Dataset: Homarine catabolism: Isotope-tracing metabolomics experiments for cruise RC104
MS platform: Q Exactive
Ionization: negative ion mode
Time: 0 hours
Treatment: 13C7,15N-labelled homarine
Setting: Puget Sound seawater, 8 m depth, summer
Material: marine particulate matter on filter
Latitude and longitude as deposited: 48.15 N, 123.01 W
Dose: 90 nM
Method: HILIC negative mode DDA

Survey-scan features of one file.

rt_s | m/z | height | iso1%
167 | 94.0285 | 3.3e4 | -
167 | 175.0616 | 3.2e4 | -
167 | 121.0395 | 3.1e4 | -
167 | 76.9867 | 3.1e4 | -
167 | 172.0618 | 3.1e4 | -
167 | 173.0824 | 2.9e4 | -
167 | 108.0191 | 2.8e4 | -
167 | 149.0458 | 2.7e4 | -
167 | 189.0774 | 2.7e4 | -
167 | 135.0665 | 2.4e4 | -
167 | 98.0346 | 2.1e4 | -
167 | 61.0256 | 2.1e4 | -
167 | 164.0819 | 2.0e4 | -
167 | 153.0311 | 1.9e4 | -
167 | 127.0501 | 1.9e4 | -
167 | 164.0455 | 1.8e4 | -
167 | 190.0726 | 1.8e4 | -
167 | 152.0455 | 1.7e4 | -
167 | 104.0241 | 1.6e4 | -
167 | 160.0619 | 1.6e4 | -
167 | 183.0667 | 1.5e4 | -
167 | 216.0883 | 1.5e4 | -
167 | 185.0824 | 1.5e4 | -
167 | 162.0775 | 1.2e4 | -
167 | 150.0299 | 1.2e4 | -
167 | 158.0462 | 1.2e4 | -
167 | 158.0713 | 1.1e4 | -
169 | 212.1229 | 1.8e4 | -
169 | 84.0442 | 1.3e4 | -
169 | 161.0459 | 1.2e4 | -
170 | 212.0188 | 2.7e4 | -
170 | 98.9655 | 1.8e4 | -
170 | 162.9019 | 1.5e4 | -
170 | 138.0297 | 1.4e4 | -
171 | 61.0161 | 5.1e4 | -
171 | 156.9954 | 1.7e4 | -
173 | 185.0446 | 4.6e4 | -
173 | 211.9108 | 2.3e4 | -
173 | 164.0343 | 2.1e4 | -
173 | 61.0364 | 1.5e4 | -
173 | 128.0341 | 1.5e4 | -
173 | 107.0489 | 1.2e4 | -
174 | 61.0166 | 5.3e4 | -
174 | 123.9008 | 4.8e4 | -
174 | 114.9005 | 1.3e4 | -
174 | 207.9444 | 1.2e4 | -
174 | 312.0108 | 1.1e4 | -
175 | 61.0171 | 6.5e4 | -
175 | 211.9122 | 3.6e4 | -
175 | 212.2364 | 2.2e4 | -
177 | 61.0023 | 2.0e4 | -
177 | 154.9463 | 1.4e4 | -
178 | 265.1572 | 1.5e4 | -
178 | 124.0004 | 1.3e4 | -
178 | 87.0074 | 1.2e4 | -
179 | 141.0003 | 7.4e4 | -
179 | 61.0168 | 6.3e4 | -
179 | 212.0254 | 1.9e4 | -
179 | 157.0505 | 1.2e4 | -
181 | 212.1329 | 2.7e4 | -
181 | 63.9912 | 1.2e4 | -
181 | 105.9881 | 1.2e4 | -
182 | 61.1150 | 7.6e4 | -
182 | 141.0546 | 1.8e4 | -
182 | 134.8638 | 1.6e4 | -
182 | 127.0025 | 1.5e4 | -
183 | 145.0508 | 6.5e4 | -
183 | 135.0346 | 1.3e4 | -
184 | 148.1120 | 4.4e4 | -
184 | 155.0159 | 1.8e4 | -
184 | 126.9860 | 1.5e4 | -
184 | 178.9331 | 1.2e4 | -
186 | 119.0239 | 1.7e4 | -
186 | 162.0775 | 1.5e4 | -
186 | 132.0191 | 1.3e4 | -
186 | 140.0455 | 1.1e4 | -
187 | 61.0167 | 4.7e4 | -
187 | 95.9843 | 1.4e4 | -
187 | 211.0664 | 1.4e4 | -
188 | 159.0666 | 4.7e4 | -
188 | 84.0271 | 1.4e4 | -
188 | 124.0004 | 1.2e4 | -
188 | 225.0886 | 1.1e4 | -
190 | 130.0399 | 8.1e4 | -
190 | 131.0351 | 6.7e4 | -
190 | 118.0398 | 5.4e4 | -
190 | 133.0507 | 5.2e4 | -
190 | 163.0615 | 4.5e4 | -
190 | 96.0554 | 4.5e4 | -
190 | 186.0777 | 4.3e4 | -
190 | 175.0617 | 3.4e4 | -
190 | 90.0084 | 2.4e4 | -
190 | 189.0773 | 2.2e4 | -
190 | 146.0349 | 1.9e4 | -
190 | 187.0617 | 1.9e4 | -
191 | 236.1243 | 2.0e4 | -
191 | 212.8761 | 1.6e4 | -
191 | 212.3614 | 1.4e4 | -
192 | 211.2788 | 5.0e4 | -
192 | 160.0507 | 1.1e4 | -
194 | 101.0344 | 1.4e4 | -
194 | 133.9436 | 1.3e4 | -
194 | 297.1528 | 1.2e4 | -
194 | 209.0448 | 1.1e4 | -
195 | 145.0508 | 6.7e4 | -
195 | 222.9142 | 1.2e4 | -
196 | 61.0165 | 4.6e4 | -
196 | 61.0361 | 4.6e4 | -
196 | 110.0428 | 1.4e4 | -
196 | 89.0132 | 1.2e4 | -
198 | 97.0282 | 2.0e4 | -
198 | 117.0183 | 1.6e4 | -
198 | 87.0074 | 1.5e4 | -
199 | 61.1147 | 4.7e4 | -
199 | 61.0144 | 2.5e4 | -
199 | 71.0125 | 1.6e4 | -
199 | 95.9843 | 1.3e4 | -
200 | 61.9980 | 3.2e4 | -
203 | 145.0509 | 8.0e4 | -
203 | 159.0666 | 4.4e4 | -
203 | 119.0602 | 2.4e4 | -
203 | 198.0780 | 2.3e4 | -
203 | 116.0242 | 1.9e4 | -
203 | 272.0184 | 1.6e4 | -
203 | 138.0297 | 1.4e4 | -
204 | 76.9867 | 2.4e4 | -
206 | 129.0545 | 2.6e4 | -
206 | 61.0205 | 1.5e4 | -
207 | 61.0358 | 3.1e4 | -
207 | 61.0189 | 2.9e4 | -
208 | 133.9905 | 6.1e4 | -
208 | 61.0166 | 4.2e4 | -
208 | 211.9117 | 2.9e4 | -
208 | 125.0232 | 2.3e4 | -
208 | 101.0231 | 1.3e4 | -
208 | 109.0758 | 1.2e4 | -
208 | 216.0758 | 1.1e4 | -
212 | 126.9038 | 1.4e4 | -
214 | 158.9554 | 1.5e4 | -
214 | 142.9620 | 1.1e4 | -
215 | 133.0508 | 5.9e4 | -
215 | 119.0238 | 2.0e4 | -
215 | 90.0084 | 1.6e4 | -
215 | 189.0773 | 1.5e4 | -
215 | 152.0454 | 1.2e4 | -
215 | 110.0235 | 1.2e4 | -
215 | 98.0346 | 1.1e4 | -
216 | 211.2788 | 4.2e4 | -
216 | 160.0506 | 1.4e4 | -
216 | 114.9004 | 1.3e4 | -
216 | 164.0455 | 1.1e4 | -
223 | 234.0695 | 3.4e4 | -
223 | 188.0919 | 1.5e4 | -
224 | 173.0445 | 1.9e4 | -
225 | 186.1127 | 1.9e4 | -
225 | 95.9844 | 1.2e4 | -
227 | 215.0552 | 5.4e4 | -
227 | 212.1238 | 1.8e4 | -
227 | 294.1789 | 1.6e4 | -
227 | 150.9877 | 1.4e4 | -
228 | 168.9984 | 5.2e4 | -
228 | 136.9902 | 2.4e4 | -
228 | 243.0175 | 1.4e4 | -
231 | 148.1120 | 5.0e4 | -
231 | 61.0025 | 1.7e4 | -
231 | 75.9933 | 1.5e4 | -
231 | 61.0043 | 1.4e4 | -
231 | 297.1527 | 1.3e4 | -
232 | 163.0615 | 4.7e4 | -
232 | 175.0616 | 2.7e4 | -
232 | 149.0458 | 2.5e4 | -
232 | 107.0367 | 1.9e4 | -
232 | 160.0142 | 1.6e4 | -
232 | 203.0554 | 1.6e4 | -
232 | 225.0887 | 1.6e4 | -
232 | 98.0346 | 1.5e4 | -
232 | 92.0322 | 1.3e4 | -
232 | 474.2854 | 1.3e4 | -
232 | 190.0725 | 1.2e4 | -
232 | 129.0181 | 1.1e4 | -
232 | 140.0454 | 1.1e4 | -
234 | 74.9925 | 7.7e4 | -
234 | 61.0168 | 4.7e4 | -
234 | 212.2362 | 1.4e4 | -
235 | 136.0505 | 6.9e4 | -
235 | 93.0445 | 6.4e4 | -
235 | 157.0509 | 4.3e4 | -
235 | 159.0667 | 3.8e4 | -
235 | 113.0344 | 2.0e4 | -
235 | 135.0664 | 2.0e4 | -
235 | 84.0271 | 1.7e4 | -
235 | 69.0081 | 1.4e4 | -
235 | 216.0883 | 1.2e4 | -
236 | 61.0358 | 3.9e4 | -
236 | 111.0187 | 2.5e4 | -
236 | 110.0428 | 1.9e4 | -
236 | 112.9843 | 1.7e4 | -
236 | 138.0378 | 1.6e4 | -
236 | 117.0544 | 1.4e4 | -
236 | 173.0448 | 1.4e4 | -
